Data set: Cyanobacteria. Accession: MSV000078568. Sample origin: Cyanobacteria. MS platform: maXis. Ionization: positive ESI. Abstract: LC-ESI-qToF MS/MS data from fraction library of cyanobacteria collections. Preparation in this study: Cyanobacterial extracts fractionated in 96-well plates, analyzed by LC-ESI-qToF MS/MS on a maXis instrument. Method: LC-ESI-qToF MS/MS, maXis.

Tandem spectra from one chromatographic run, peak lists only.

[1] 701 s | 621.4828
129.059 (200), 135.116 (258), 195.135 (268), 235.131 (999), 259.167 (217), 263.163 (238), 347.255 (214), 348.258 (482), 491.335 (676), 492.336 (482), 520.571 (238), 618.478 (275), 619.371 (421), 619.437 (751)

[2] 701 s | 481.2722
107.966 (91), 149.019 (76), 216.930 (85), 243.941 (76), 250.138 (91), 266.267 (141), 413.273 (115), 419.217 (76), 441.298 (570), 443.300 (80), 444.310 (84), 478.413 (110), 479.238 (141), 481.267 (999)

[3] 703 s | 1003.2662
158.964 (291), 223.072 (372), 275.170 (286), 285.010 (658), 341.019 (361), 355.066 (999), 357.068 (552), 359.026 (367), 371.095 (407), 372.098 (306), 504.104 (291), 605.447 (417), 725.181 (346), 1001.658 (386)

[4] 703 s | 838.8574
226.952 (999), 259.115 (113), 312.057 (117), 336.883 (117), 362.921 (219), 411.158 (115), 430.904 (298), 498.899 (115), 563.354 (142), 566.889 (438), 585.163 (117), 634.866 (134), 702.856 (334), 770.835 (128)

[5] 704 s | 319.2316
133.103 (435), 140.146 (342), 145.093 (452), 159.100 (307), 184.980 (393), 231.078 (350), 240.156 (470), 251.011 (444), 271.281 (359), 279.238 (376), 294.057 (350), 303.147 (324), 317.120 (999), 317.203 (905)

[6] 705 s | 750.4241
693.352 (33), 694.359 (21), 709.384 (999), 710.388 (587), 711.383 (461), 712.385 (250), 713.385 (35)

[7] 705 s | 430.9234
90.987 (89), 150.134 (115), 158.965 (238), 222.145 (89), 226.953 (999), 227.965 (206), 245.068 (97), 294.938 (107), 311.296 (196), 362.930 (85), 363.256 (91), 428.388 (107), 429.242 (89), 429.333 (115)

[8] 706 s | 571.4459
192.111 (132), 218.132 (196), 232.142 (527), 233.116 (999), 258.157 (203), 259.133 (310), 272.175 (257), 342.206 (124), 455.365 (129), 501.395 (115), 568.434 (134), 569.318 (321), 569.411 (147), 569.509 (139)

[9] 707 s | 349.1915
160.136 (419), 214.963 (581), 215.021 (343), 285.221 (476), 328.848 (362), 347.172 (780), 347.254 (999), 347.300 (447)

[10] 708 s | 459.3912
197.981 (541), 226.952 (489), 242.986 (531), 355.055 (458), 371.230 (458), 393.208 (843), 415.196 (541), 419.323 (646), 456.208 (458), 456.277 (541), 456.321 (573), 457.235 (541), 457.297 (999), 457.769 (562)

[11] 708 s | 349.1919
187.067 (299), 196.088 (519), 197.201 (307), 200.238 (315), 214.966 (370), 227.179 (362), 280.114 (441), 335.272 (307), 346.234 (197), 347.146 (574), 347.174 (346), 347.212 (582), 347.258 (999)

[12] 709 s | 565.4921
158.963 (315), 209.151 (300), 226.951 (576), 323.251 (221), 362.926 (483), 393.336 (284), 430.913 (523), 465.394 (154), 477.395 (999), 478.396 (225), 547.474 (176), 562.437 (159), 563.414 (218), 563.463 (309)

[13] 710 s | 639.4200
179.151 (112), 227.961 (121), 282.149 (103), 283.268 (148), 302.180 (133), 347.257 (108), 469.347 (132), 511.354 (126), 528.361 (151), 569.311 (236), 636.488 (119), 636.579 (103), 637.443 (105), 639.410 (999)

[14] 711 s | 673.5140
226.951 (364), 235.127 (264), 273.142 (264), 421.306 (261), 463.337 (250), 504.374 (268), 544.397 (275), 585.409 (999), 586.421 (321), 587.429 (314), 606.480 (264), 670.468 (393), 671.388 (443), 671.502 (261)

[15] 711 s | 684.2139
221.087 (999), 226.949 (339), 235.130 (348), 267.002 (365), 291.188 (321), 355.074 (356), 357.074 (317), 359.031 (414), 359.211 (365), 429.088 (431), 430.098 (823), 431.083 (537), 681.432 (343), 681.569 (326)

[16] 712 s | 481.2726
150.136 (223), 158.957 (223), 203.176 (232), 211.202 (312), 242.291 (242), 414.194 (257), 439.294 (495), 441.293 (999), 442.303 (396), 474.814 (307), 478.252 (307), 478.375 (252), 479.252 (228), 479.331 (302)

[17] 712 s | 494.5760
149.026 (448), 158.960 (291), 171.004 (281), 184.888 (312), 226.951 (999), 242.283 (427), 294.941 (390), 301.213 (312), 418.241 (297), 426.237 (291), 455.315 (432), 456.321 (333), 491.290 (333), 491.530 (525)

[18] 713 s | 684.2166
147.114 (409), 221.085 (999), 222.086 (507), 226.955 (600), 239.098 (590), 299.059 (429), 317.174 (404), 324.989 (483), 341.021 (560), 355.069 (663), 359.023 (507), 429.083 (551), 430.080 (448), 682.424 (521)

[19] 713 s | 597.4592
137.154 (121), 235.130 (100), 254.281 (112), 254.303 (107), 263.159 (119), 296.334 (156), 339.193 (999), 340.198 (232), 362.932 (136), 493.560 (132), 550.617 (118), 555.464 (134), 595.385 (534), 595.638 (112)

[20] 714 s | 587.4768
158.966 (453), 226.950 (689), 239.137 (495), 263.167 (470), 279.237 (689), 287.284 (462), 379.927 (538), 455.314 (563), 459.328 (621), 509.413 (538), 584.445 (580), 585.324 (630), 585.409 (638), 585.465 (999)

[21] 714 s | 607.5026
95.084 (238), 129.985 (392), 167.031 (238), 226.962 (251), 234.162 (238), 235.133 (528), 270.975 (277), 401.948 (295), 436.384 (242), 492.560 (321), 604.461 (268), 605.373 (414), 605.421 (999), 605.468 (418)

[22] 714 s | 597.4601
150.128 (82), 228.960 (90), 248.132 (90), 254.280 (110), 282.329 (113), 339.193 (999), 340.199 (250), 341.218 (144), 367.223 (93), 368.230 (112), 492.549 (122), 551.446 (96), 594.612 (116), 595.380 (517)

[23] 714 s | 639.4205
136.117 (602), 178.108 (626), 200.100 (662), 228.954 (650), 283.264 (698), 495.288 (674), 504.951 (927), 520.571 (878), 554.002 (626), 569.282 (878), 622.464 (674), 636.494 (951), 637.430 (999), 637.486 (662)

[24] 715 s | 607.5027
192.111 (377), 209.151 (999), 223.133 (353), 235.126 (377), 322.253 (465), 421.330 (365), 463.381 (506), 493.379 (594), 533.423 (493), 589.480 (702), 591.478 (518), 604.469 (514), 605.422 (558), 605.468 (979)

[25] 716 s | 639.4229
166.061 (442), 226.956 (999), 251.198 (375), 273.150 (381), 284.272 (339), 301.980 (339), 311.286 (733), 313.275 (460), 343.229 (381), 440.237 (460), 569.302 (387), 591.501 (454), 595.456 (357), 637.451 (599)

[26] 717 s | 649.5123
211.060 (435), 226.952 (555), 226.978 (430), 279.166 (330), 316.297 (387), 362.931 (401), 365.232 (392), 379.917 (339), 407.277 (927), 408.282 (507), 421.293 (459), 430.913 (502), 646.504 (512), 647.488 (999)

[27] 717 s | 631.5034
158.963 (152), 226.951 (278), 351.242 (133), 362.925 (341), 430.919 (285), 462.364 (144), 463.367 (185), 502.398 (142), 503.372 (152), 503.391 (135), 543.410 (150), 544.408 (131), 617.420 (141), 629.474 (999)

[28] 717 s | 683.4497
191.105 (546), 207.108 (569), 221.081 (679), 239.095 (640), 263.161 (882), 285.022 (585), 341.011 (648), 347.255 (554), 357.203 (866), 359.032 (515), 429.091 (999), 430.089 (640), 619.492 (733), 681.500 (515)

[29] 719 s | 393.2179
158.964 (999), 200.120 (471), 262.123 (436), 284.301 (402), 289.941 (586), 310.146 (689), 315.151 (425), 323.169 (505), 363.251 (471), 377.343 (436), 379.304 (471), 390.252 (425), 391.207 (896), 391.274 (471)

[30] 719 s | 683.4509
235.130 (999), 299.170 (380), 315.201 (509), 341.008 (392), 359.030 (502), 373.288 (380), 429.089 (392), 430.075 (411), 618.506 (367), 619.487 (557), 620.486 (404), 667.496 (411), 681.503 (588), 681.616 (374)

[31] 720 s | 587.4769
122.095 (509), 135.012 (642), 150.137 (553), 162.996 (500), 255.018 (562), 287.271 (651), 331.324 (509), 521.397 (839), 551.832 (517), 584.375 (517), 584.441 (999), 585.290 (803), 585.452 (910), 585.900 (535)

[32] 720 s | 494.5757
155.089 (271), 158.968 (668), 219.101 (838), 226.950 (999), 241.280 (241), 242.284 (417), 270.315 (477), 300.965 (241), 362.917 (241), 455.135 (462), 455.316 (527), 456.316 (291), 491.301 (517), 492.813 (296)

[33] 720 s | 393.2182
130.164 (602), 156.987 (602), 158.967 (576), 165.052 (500), 212.088 (538), 238.931 (576), 264.178 (564), 267.119 (653), 311.184 (551), 333.264 (512), 355.167 (512), 379.324 (512), 390.266 (589), 391.211 (999)

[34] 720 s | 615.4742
234.155 (610), 235.130 (318), 263.165 (308), 283.270 (356), 317.203 (437), 514.302 (389), 517.401 (308), 573.455 (518), 611.916 (394), 612.549 (443), 613.340 (815), 613.435 (518), 613.488 (702), 613.554 (999)

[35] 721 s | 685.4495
235.128 (213), 257.116 (170), 289.136 (213), 360.235 (206), 385.226 (165), 470.376 (282), 471.372 (473), 587.264 (145), 617.337 (158), 619.501 (373), 620.489 (249), 681.520 (196), 683.437 (999), 683.546 (188)

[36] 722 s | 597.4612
218.128 (345), 219.099 (371), 219.132 (114), 226.951 (133), 258.159 (303), 259.131 (999), 260.131 (234), 298.193 (303), 299.189 (196), 311.199 (151), 313.267 (115), 595.381 (650), 595.455 (186), 595.665 (125)

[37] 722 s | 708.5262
122.095 (121), 226.954 (96), 439.200 (328), 440.207 (91), 495.264 (999), 496.268 (260), 497.286 (129), 551.328 (613), 552.328 (240), 607.389 (218), 608.396 (119), 663.451 (587), 664.452 (239), 706.567 (123)

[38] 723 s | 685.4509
220.111 (146), 234.155 (140), 235.127 (184), 259.120 (142), 331.184 (227), 386.240 (229), 470.372 (184), 471.371 (163), 515.459 (148), 552.331 (142), 619.481 (299), 651.892 (144), 664.453 (152), 683.425 (999)

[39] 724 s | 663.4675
120.988 (195), 226.950 (155), 235.129 (263), 327.087 (141), 383.145 (155), 439.203 (687), 440.206 (184), 495.264 (999), 496.268 (173), 497.266 (159), 551.322 (314), 552.333 (189), 607.383 (350), 661.493 (225)

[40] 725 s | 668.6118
109.106 (228), 150.129 (196), 158.962 (289), 199.149 (218), 219.095 (261), 226.947 (439), 496.267 (232), 552.325 (200), 553.329 (196), 557.386 (239), 569.404 (196), 665.464 (999), 666.472 (346), 666.629 (221)

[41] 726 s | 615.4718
139.041 (232), 221.080 (280), 226.200 (220), 227.164 (215), 235.076 (392), 309.127 (228), 456.292 (220), 497.227 (241), 541.256 (345), 612.389 (250), 612.424 (340), 613.196 (999), 613.364 (228), 613.405 (310)

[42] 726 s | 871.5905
213.036 (141), 226.894 (81), 226.914 (115), 243.884 (109), 341.126 (100), 441.203 (85), 533.131 (344), 534.130 (156), 592.130 (215), 593.137 (999), 594.145 (243), 649.355 (139), 650.377 (91), 869.405 (87)

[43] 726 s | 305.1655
143.057 (368), 203.083 (358), 212.195 (518), 303.040 (811), 303.070 (999), 303.124 (339), 303.162 (424)

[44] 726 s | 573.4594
175.067 (41), 191.057 (44), 261.083 (55), 273.082 (999), 274.087 (255), 275.095 (75), 315.118 (49), 343.144 (80), 344.157 (91), 345.155 (51), 527.314 (55), 530.401 (49), 531.418 (56), 570.198 (36)

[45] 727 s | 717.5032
137.995 (96), 211.009 (83), 267.059 (68), 351.123 (71), 394.169 (62), 407.180 (216), 415.154 (56), 421.192 (103), 449.217 (69), 547.268 (66), 649.346 (999), 650.352 (308), 671.322 (252), 672.324 (79)

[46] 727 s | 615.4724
122.069 (405), 206.050 (434), 207.049 (543), 247.190 (449), 279.203 (478), 309.135 (572), 341.169 (666), 373.102 (391), 485.207 (485), 541.257 (463), 543.257 (441), 613.198 (999), 613.304 (847), 613.396 (434)

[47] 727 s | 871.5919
211.068 (67), 226.898 (163), 263.140 (71), 459.112 (108), 533.128 (645), 534.133 (265), 535.139 (76), 577.121 (91), 592.123 (412), 593.132 (999), 594.135 (342), 595.148 (116), 685.262 (79), 711.289 (68)

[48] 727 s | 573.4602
231.070 (73), 231.095 (68), 261.081 (64), 273.082 (999), 274.083 (150), 275.095 (249), 276.096 (69), 315.117 (268), 343.142 (83), 344.151 (192), 345.150 (86), 530.395 (89), 571.180 (55), 571.211 (55)

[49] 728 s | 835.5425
133.995 (48), 170.113 (45), 173.038 (999), 174.044 (89), 175.048 (69), 176.101 (115), 226.900 (144), 362.838 (59), 566.761 (115), 630.341 (62), 685.272 (62), 702.697 (66), 817.369 (60), 833.265 (55)

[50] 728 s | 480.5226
105.061 (363), 181.131 (520), 226.246 (355), 228.234 (479), 256.264 (999), 271.165 (396), 314.102 (413), 326.345 (363), 415.340 (446), 436.379 (380), 441.303 (528), 442.304 (528), 477.308 (429), 478.533 (528)

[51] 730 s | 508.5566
173.036 (155), 198.826 (158), 256.202 (999), 257.205 (384), 284.228 (877), 341.094 (147), 371.090 (155), 372.093 (147), 386.682 (158), 389.083 (212), 437.138 (180), 441.192 (272), 459.122 (166), 505.422 (237)

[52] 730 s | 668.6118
163.076 (382), 226.899 (524), 235.078 (605), 251.142 (370), 283.195 (999), 311.219 (598), 344.205 (500), 362.830 (413), 398.130 (407), 467.205 (450), 551.281 (456), 604.352 (376), 665.289 (728), 666.317 (820)

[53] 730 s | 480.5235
97.073 (184), 193.079 (150), 228.175 (293), 229.177 (157), 242.223 (249), 256.202 (429), 257.196 (164), 346.786 (194), 413.106 (167), 441.194 (999), 454.331 (164), 477.222 (239), 478.250 (164), 478.364 (153)

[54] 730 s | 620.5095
173.086 (337), 197.046 (232), 235.073 (505), 303.085 (999), 304.089 (284), 325.097 (554), 345.117 (258), 377.141 (423), 475.303 (251), 504.292 (318), 517.262 (254), 581.363 (292), 617.324 (471), 618.283 (269)

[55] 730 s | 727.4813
685.271 (999), 686.272 (525), 687.275 (122)

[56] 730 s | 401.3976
107.940 (251), 121.046 (251), 158.936 (301), 205.115 (474), 217.051 (274), 226.899 (285), 267.903 (257), 297.094 (301), 317.213 (374), 333.248 (268), 391.819 (363), 399.074 (262), 399.115 (999), 399.178 (564)

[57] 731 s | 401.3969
119.020 (516), 129.926 (593), 138.066 (505), 164.064 (659), 195.031 (604), 226.853 (604), 264.167 (505), 277.138 (593), 283.141 (571), 290.811 (582), 303.127 (516), 317.139 (878), 399.026 (999), 399.085 (604)

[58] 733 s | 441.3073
197.069 (500), 219.149 (426), 260.841 (472), 271.019 (481), 315.033 (435), 362.183 (426), 371.074 (657), 399.127 (407), 433.194 (463), 438.137 (999), 438.395 (546), 438.435 (407), 439.134 (759), 439.237 (971)

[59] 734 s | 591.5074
175.088 (77), 177.126 (96), 272.257 (60), 330.263 (61), 338.221 (60), 492.572 (73), 497.542 (72), 525.287 (78), 526.426 (60), 570.625 (60), 589.388 (189), 589.477 (999), 589.676 (71), 589.739 (61)

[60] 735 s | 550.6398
122.100 (108), 164.158 (106), 220.150 (115), 256.263 (113), 263.166 (149), 298.354 (221), 465.253 (132), 481.268 (121), 508.544 (574), 509.548 (136), 547.406 (139), 547.583 (130), 548.444 (111), 550.633 (999)
